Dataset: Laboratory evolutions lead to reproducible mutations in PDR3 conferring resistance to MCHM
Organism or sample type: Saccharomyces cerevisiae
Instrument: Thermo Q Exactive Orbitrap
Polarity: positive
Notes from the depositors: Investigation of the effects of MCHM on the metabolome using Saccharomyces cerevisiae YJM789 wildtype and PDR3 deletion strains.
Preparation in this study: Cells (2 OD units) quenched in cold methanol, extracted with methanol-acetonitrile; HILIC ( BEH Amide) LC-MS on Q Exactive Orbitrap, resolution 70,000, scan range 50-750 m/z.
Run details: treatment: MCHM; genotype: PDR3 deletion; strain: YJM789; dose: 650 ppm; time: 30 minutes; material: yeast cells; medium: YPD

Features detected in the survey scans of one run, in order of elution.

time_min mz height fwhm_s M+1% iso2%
2.42 182.093 2.5e6 3 - -
2.42 247.140 1.9e6 3 - -
2.42 95.084 1.6e6 3 - -
2.42 279.128 1.3e6 3 - -
2.42 374.689 1.3e6 3 - -
2.42 215.655 1.3e6 3 - -
2.42 366.214 1.2e6 2 - -
2.42 170.093 1.2e6 4 - -
2.42 89.507 1.2e6 26 - -
2.42 203.140 8.9e5 2 - -
2.42 124.074 5.2e5 3 - -
2.42 239.114 4.3e5 2 - -
2.42 264.182 3.0e5 3 - -
2.42 232.647 2.7e5 3 - -
2.42 220.137 1.9e5 4 - -
2.43 189.135 2.6e6 3 - -
2.43 447.184 2.4e6 3 - -
2.43 244.658 2.2e6 4 - -
2.43 72.081 2.1e6 6 - -
2.43 194.140 2.0e6 3 - -
2.43 193.132 1.8e6 3 - -
2.43 123.075 1.7e6 5 - -
2.43 188.116 1.5e6 3 - -
2.43 65.074 1.3e6 2 - -
2.43 184.619 1.3e6 3 - -
2.43 252.133 1.1e6 5 - -
2.43 108.590 8.2e5 2 - -
2.43 258.661 7.9e5 2 - -
2.43 259.140 7.4e5 4 - -
2.43 81.521 6.9e5 14 - -
2.43 273.168 6.7e5 4 - -
2.43 366.710 6.1e5 2 - -
2.43 58.066 5.0e5 5 - -
2.43 213.129 2.8e5 3 - -
2.44 221.643 2.6e6 3 - -
2.44 263.174 2.3e6 3 - -
2.44 145.170 2.3e6 3 - -
2.44 266.109 2.2e6 4 - -
2.44 147.594 2.2e6 3 - -
2.44 301.669 1.9e6 3 35 -
2.44 107.600 1.9e6 2 - -
2.44 436.692 1.8e6 3 - -
2.44 237.650 1.6e6 3 - -
2.44 132.555 1.6e6 4 - -
2.44 172.121 1.5e6 2 - -
2.44 86.097 1.5e6 6 - -
2.44 82.053 1.5e6 6 - -
2.44 112.041 1.4e6 4 - -
2.44 347.168 1.4e6 3 - -
2.44 123.079 1.3e6 2 - -
2.44 201.639 1.3e6 2 - -
2.44 186.124 1.1e6 3 - -
2.44 81.045 1.1e6 9 - -
2.44 294.181 9.7e5 2 - -
2.44 244.166 9.0e5 5 - -
2.44 185.608 8.6e5 5 - -
2.44 120.081 8.6e5 4 - -
2.44 251.653 8.4e5 5 - -
2.44 163.098 8.2e5 2 - -
2.44 140.082 7.3e5 3 - -
2.44 181.108 7.2e5 3 - -
2.44 131.574 7.1e5 3 - -
2.44 326.183 6.0e5 3 - -
2.44 250.645 5.6e5 5 - -
2.44 145.577 5.5e5 5 - -
2.44 266.161 4.6e5 5 - -
2.44 122.068 4.4e5 3 - -
2.44 224.624 3.9e5 3 - -
2.44 223.653 3.9e5 6 - -
2.44 695.379 3.7e5 5 84 -
2.44 123.068 3.3e5 5 - -
2.46 345.225 2.7e6 3 - -
2.46 166.121 2.0e6 3 - -
2.46 59.049 1.5e6 3 - -
2.46 209.127 1.5e6 4 - -
2.46 461.717 1.1e6 4 - -
2.46 229.653 9.1e5 6 - -
2.46 95.061 7.1e5 6 - -
2.46 263.635 6.9e5 7 - -
2.46 143.118 6.8e5 3 - -
2.46 243.650 5.3e5 5 - -
2.46 131.129 5.3e5 5 - -
2.46 86.073 4.2e5 5 - -
2.46 618.779 4.0e5 5 - -
2.47 129.114 2.7e6 6 - -
2.47 523.343 2.6e6 4 17 -
2.47 86.076 2.5e6 6 - -
2.47 257.161 2.1e6 5 27 -
2.47 106.087 1.5e6 6 - -
2.47 60.056 1.5e6 6 - -
2.47 88.562 1.4e6 6 - -
2.47 109.076 1.3e6 6 - -
2.47 447.198 1.1e6 5 - -
2.47 97.069 1.1e6 5 - -
2.47 73.064 1.1e6 3 - -
2.47 327.190 9.8e5 5 - -
2.47 87.080 8.0e5 5 - -
2.47 195.129 6.2e5 7 - -
2.47 697.454 5.7e5 3 - -
2.47 547.400 3.0e5 47 - -
2.47 65.059 2.9e5 3 - -
2.47 138.066 2.9e5 9 - -
2.47 631.330 2.8e5 3 - -
2.48 428.262 2.1e6 5 20 -
2.48 197.101 1.9e6 6 - -
2.48 128.077 1.8e6 4 - -
2.48 56.050 1.2e6 2 - -
2.48 114.595 1.0e6 4 - -
2.48 192.106 8.3e5 6 - -
2.48 157.108 8.0e5 5 - -
2.48 317.219 7.1e5 9 - -
2.48 176.563 4.4e5 9 - -
2.48 74.066 3.9e5 6 - -
2.50 175.129 2.8e6 6 - -
2.50 65.563 2.6e6 2 - -
2.50 274.188 2.2e6 6 14 -
2.50 127.069 9.6e5 6 - -
2.50 178.059 7.1e5 7 - -
2.50 129.592 6.9e5 4 - -
2.51 214.051 1.4e6 6 - -
2.51 168.077 1.4e6 11 - -
2.51 223.626 1.0e6 5 - -
2.51 444.220 5.6e5 3 - -
2.51 389.239 5.1e5 10 - -
2.51 130.080 5.1e5 6 - -
2.51 447.227 5.0e5 6 - -
2.51 230.642 4.5e5 8 - -
2.51 419.192 4.3e5 3 - -
2.51 427.095 4.2e5 5 - -
2.51 109.580 3.0e5 6 - -
2.51 243.145 2.3e5 6 - -
2.52 72.073 2.1e6 6 - -
2.52 450.251 2.0e6 5 37 -
2.52 137.091 1.9e6 3 - -
2.52 181.126 1.6e6 11 27 -
2.52 250.153 1.5e6 4 23 -
2.52 205.073 1.2e6 5 - -
2.52 100.592 9.4e5 6 - -
2.52 156.587 7.5e5 4 - -
2.52 236.642 6.2e5 9 - -
2.52 201.627 6.1e5 10 - -
2.52 138.099 4.3e5 5 - -
2.52 361.245 3.6e5 8 - -
2.52 72.070 3.2e5 6 - -
2.52 104.071 2.2e5 10 - -
2.52 55.055 1.8e5 3 - -
2.54 115.589 2.3e6 7 - -
2.54 56.050 2.0e6 7 - -
2.54 51.560 1.0e6 6 - -
2.54 222.645 9.9e5 7 24 -
2.54 391.186 8.2e5 4 - -
2.54 314.675 7.8e5 8 46 -
2.54 200.632 7.6e5 6 - -
2.54 258.110 6.3e5 12 - -
2.54 178.600 5.2e5 14 - -
2.54 171.113 4.3e5 5 - -
2.54 112.076 3.3e5 4 - -
2.54 198.066 3.2e5 5 - -
2.54 400.255 3.1e5 3 - -
2.54 499.299 3.1e5 4 - -
2.54 293.218 2.8e5 3 - -
2.54 312.167 2.6e5 4 - -
2.55 101.108 1.9e6 6 - -
2.55 92.586 7.3e5 7 - -
2.55 338.183 6.6e5 3 - -
2.55 260.172 4.3e5 5 - -
2.55 117.139 4.0e5 4 - -
2.55 124.087 3.8e5 3 - -
2.55 102.092 3.3e5 14 - -
2.55 407.142 3.2e5 5 - -
2.55 115.586 3.0e5 6 - -
2.55 391.284 2.6e5 55 - -
2.55 160.061 2.0e5 9 - -
2.55 151.035 1.7e5 7 - -
2.55 357.213 1.4e5 5 - -
2.56 556.321 1.9e6 5 27 -
2.56 331.209 1.4e6 5 - -
2.56 121.069 1.3e6 6 - -
2.56 408.199 1.2e6 4 30 -
2.56 123.089 1.0e6 5 - -
2.56 147.105 1.0e6 7 - -
2.56 171.574 7.9e5 4 - -
2.56 169.595 7.2e5 4 - -
2.56 202.119 7.2e5 18 - -
2.56 568.837 4.4e5 6 - -
2.56 247.038 4.0e5 6 - -
2.56 308.082 3.8e5 6 - -
2.56 82.066 3.7e5 6 - -
2.56 95.577 2.5e5 4 - -
2.58 144.108 2.2e6 4 - -
2.58 195.603 1.9e6 4 - -
2.58 188.176 1.8e6 4 - -
2.58 124.096 1.4e6 4 - -
2.58 143.100 1.3e6 5 - -
2.58 249.145 1.1e6 6 - -
2.58 361.183 8.9e5 4 - -
2.58 134.094 7.8e5 5 - -
2.58 390.198 5.2e5 3 - -
2.58 241.130 4.3e5 8 - -
2.58 237.637 3.3e5 14 - -
2.58 171.077 2.8e5 23 - -
2.58 214.119 2.6e5 5 - -
2.58 237.158 2.5e5 6 - -
2.58 131.053 1.5e5 6 - -
2.59 238.609 2.4e6 4 15 -
2.59 528.315 1.7e6 4 24 -
2.59 155.592 1.4e6 6 - -
2.59 310.176 1.2e6 5 - -
2.59 162.076 7.7e5 30 - -
2.59 111.056 5.5e5 28 - -
2.59 188.121 5.1e5 10 - -
2.59 224.038 4.6e5 9 - -
2.59 176.105 4.6e5 4 - -
2.59 233.125 3.1e5 3 - -
2.59 403.231 2.7e5 10 - -
2.59 145.050 1.9e5 4 - -
2.59 256.176 1.8e5 5 - -
2.61 224.606 2.4e6 4 14 -
2.61 447.068 1.5e6 8 13 -
2.61 133.061 8.6e5 24 - -
2.61 236.648 6.7e5 6 - -
2.61 472.708 6.2e5 6 - -
2.61 472.288 5.1e5 6 - -
2.61 397.220 4.0e5 5 - -
2.61 724.380 3.4e5 5 99 -
2.61 136.076 3.3e5 13 - -
2.61 194.118 2.6e5 20 - -
2.61 79.990 2.4e5 47 - -
2.61 341.266 2.3e5 7 - -
2.61 375.235 2.3e5 8 - -
2.61 485.308 2.0e5 3 - -
2.61 103.132 1.9e5 5 - -
2.62 411.235 1.2e6 4 - -
2.62 243.158 9.5e5 8 23 -
2.62 324.060 6.8e5 8 - -
2.62 526.225 6.8e5 3 - -
2.62 124.016 5.3e5 6 - -
2.62 374.240 4.4e5 11 - -
2.62 199.624 4.3e5 7 - -
2.62 261.037 4.2e5 39 - -
2.62 724.409 4.0e5 6 - -
2.62 574.319 2.5e5 4 - -
2.62 186.019 1.6e5 7 - -
2.63 202.598 1.6e6 4 - -
2.63 303.203 1.4e6 6 - -
2.63 231.601 1.4e6 6 - -
2.63 343.185 1.1e6 3 - -
2.63 253.117 7.3e5 4 - -
2.63 416.196 7.2e5 3 - -
2.63 249.619 6.2e5 10 - -
2.63 235.143 4.0e5 5 - -
2.63 335.643 3.9e5 4 - -
2.63 207.111 2.9e5 8 - -
2.65 292.625 1.8e6 4 - -
2.65 242.562 1.4e6 4 - -
2.65 301.667 1.2e6 4 - -
2.65 347.229 1.1e6 8 - -
2.65 337.198 8.6e5 3 - -
2.65 114.055 5.2e5 32 - -
2.65 375.224 4.6e5 10 - -
2.65 194.619 3.5e5 10 - -
2.65 250.166 2.7e5 5 - -
2.65 280.656 2.5e5 5 - -
2.65 165.113 2.4e5 4 - -
2.65 135.048 1.8e5 4 - -
2.66 285.120 2.5e6 4 - -
2.66 717.890 1.9e6 4 78 -
2.66 319.162 1.4e6 5 - -
2.66 160.085 1.3e6 8 - -
2.66 438.738 1.3e6 3 43 -
2.66 209.637 6.3e5 12 - -
2.66 223.634 5.8e5 14 - -
2.66 266.148 5.7e5 5 - -
2.66 278.676 4.5e5 4 - -
2.66 361.701 4.3e5 5 - -
2.66 313.648 3.6e5 4 - -
2.66 478.929 3.4e5 3 - -
2.66 246.134 3.2e5 11 - -
2.66 496.747 2.8e5 3 - -
2.66 480.207 2.8e5 3 - -
2.66 217.105 2.8e5 9 - -
2.66 113.518 2.7e5 12 - -
2.66 216.632 2.5e5 5 - -
2.66 246.616 2.3e5 3 - -
2.67 363.711 2.2e6 3 37 -
2.67 188.116 2.0e6 10 21 -
2.67 271.104 1.7e6 3 - -
2.67 379.694 1.5e6 3 36 -
2.67 192.598 9.6e5 5 - -
2.67 337.172 8.2e5 4 - -
2.67 221.109 8.1e5 4 - -
2.67 252.637 7.9e5 4 - -
2.67 553.765 7.7e5 4 62 -
2.67 177.102 6.1e5 3 - -
2.67 209.619 5.6e5 6 - -
2.67 169.090 5.5e5 3 - -
2.67 655.378 5.3e5 4 - -
2.67 306.677 5.2e5 2 - -
2.67 305.153 4.4e5 5 - -
2.67 238.148 4.3e5 9 - -
2.67 112.051 3.9e5 19 - -
2.67 178.071 3.6e5 26 - -
2.67 229.635 2.6e5 6 - -
2.67 388.255 2.4e5 8 - -
2.69 222.614 1.8e6 4 - -
2.69 146.081 1.8e6 14 - -
2.69 279.666 1.4e6 4 - -
2.69 324.172 1.4e6 3 - -
2.69 237.619 1.4e6 3 - -
2.69 432.245 1.1e6 5 - -
2.69 644.337 1.0e6 3 - -
2.69 584.341 8.4e5 2 - -
2.69 114.563 7.2e5 6 - -
2.69 198.088 5.3e5 4 - -
2.69 245.648 5.0e5 6 - -
2.69 444.221 5.0e5 3 - -
2.69 406.225 4.2e5 5 - -
2.69 203.601 4.0e5 4 - -
2.69 230.630 3.6e5 13 - -
2.69 259.645 3.3e5 5 - -
2.69 208.635 2.4e5 6 - -
2.69 100.076 2.4e5 4 - -
2.69 138.495 2.0e5 6 - -
2.70 313.175 2.7e6 4 30 -
2.70 232.603 9.0e5 3 - -
2.70 554.305 7.6e5 4 - -
2.70 134.574 7.1e5 6 - -
2.70 625.342 5.1e5 4 - -
2.70 143.118 4.9e5 6 - -
2.70 356.685 4.3e5 3 - -
2.70 185.614 3.1e5 3 - -
2.71 333.214 2.3e6 5 17 -
2.71 324.154 1.9e6 4 - -
2.71 342.178 1.7e6 3 - -
2.71 597.336 1.5e6 3 32 -
2.71 263.653 1.4e6 5 33 -
2.71 308.669 1.1e6 4 - -
2.71 419.214 1.1e6 3 - -
2.71 350.685 1.0e6 4 - -
2.71 238.640 9.0e5 7 - -
2.71 194.632 8.0e5 8 - -
2.71 338.176 5.7e5 8 - -
2.71 294.672 4.2e5 5 - -
2.71 526.299 3.4e5 4 - -
2.71 218.081 3.4e5 4 - -
2.71 158.105 3.2e5 5 - -
2.71 187.108 2.7e5 5 - -
2.71 171.593 2.6e5 4 - -
2.71 173.111 2.3e5 4 - -
2.73 187.624 2.6e6 10 16 -
2.73 446.736 2.4e6 3 52 -
2.73 151.097 2.2e6 6 17 -
2.73 123.582 1.3e6 6 - -
2.73 400.231 1.3e6 4 - -
2.73 202.629 1.1e6 6 - -
2.73 193.624 1.0e6 5 - -
2.73 139.098 9.3e5 4 - -
2.73 236.150 9.1e5 10 - -
2.73 220.113 7.7e5 2 - -
2.73 216.135 7.0e5 7 - -
2.73 181.108 6.9e5 10 - -
2.73 196.095 6.7e5 5 - -
2.73 223.142 6.4e5 5 - -
2.73 259.153 4.4e5 6 - -
2.73 224.642 4.2e5 4 - -
2.73 420.733 4.2e5 3 - -
2.73 259.141 4.1e5 6 - -
2.73 260.142 3.8e5 6 - -
2.73 471.293 2.6e5 7 - -
2.73 386.240 2.4e5 3 - -
2.74 290.146 2.4e6 9 - -
2.74 301.187 1.7e6 6 - -
2.74 128.068 1.4e6 3 - -
2.74 193.611 1.3e6 4 - -
2.74 129.066 1.3e6 5 - -
2.74 229.130 9.4e5 4 - -
2.74 288.653 9.0e5 4 - -
2.74 229.143 8.6e5 6 - -
2.74 214.096 7.2e5 4 - -
2.74 198.106 6.6e5 3 - -
2.74 440.238 6.4e5 4 - -
2.74 690.345 6.4e5 3 - -
2.74 231.140 5.3e5 6 - -
2.74 120.061 5.3e5 3 - -
2.74 545.294 4.3e5 4 - -
2.74 202.624 4.1e5 6 - -
2.74 68.994 2.1e5 10 - -
2.75 195.621 2.5e6 3 - -
2.75 270.120 2.2e6 3 - -
2.75 130.092 1.7e6 4 - -
2.75 221.624 1.3e6 4 - -
2.75 131.574 1.2e6 6 - -
2.75 308.177 1.2e6 4 - -
2.75 257.143 9.7e5 5 - -
2.75 272.658 8.1e5 3 - -
2.75 215.127 8.0e5 6 - -
2.75 634.320 7.9e5 3 - -
2.75 340.180 5.9e5 4 - -
2.75 267.150 5.6e5 7 - -
2.75 245.137 5.2e5 12 - -
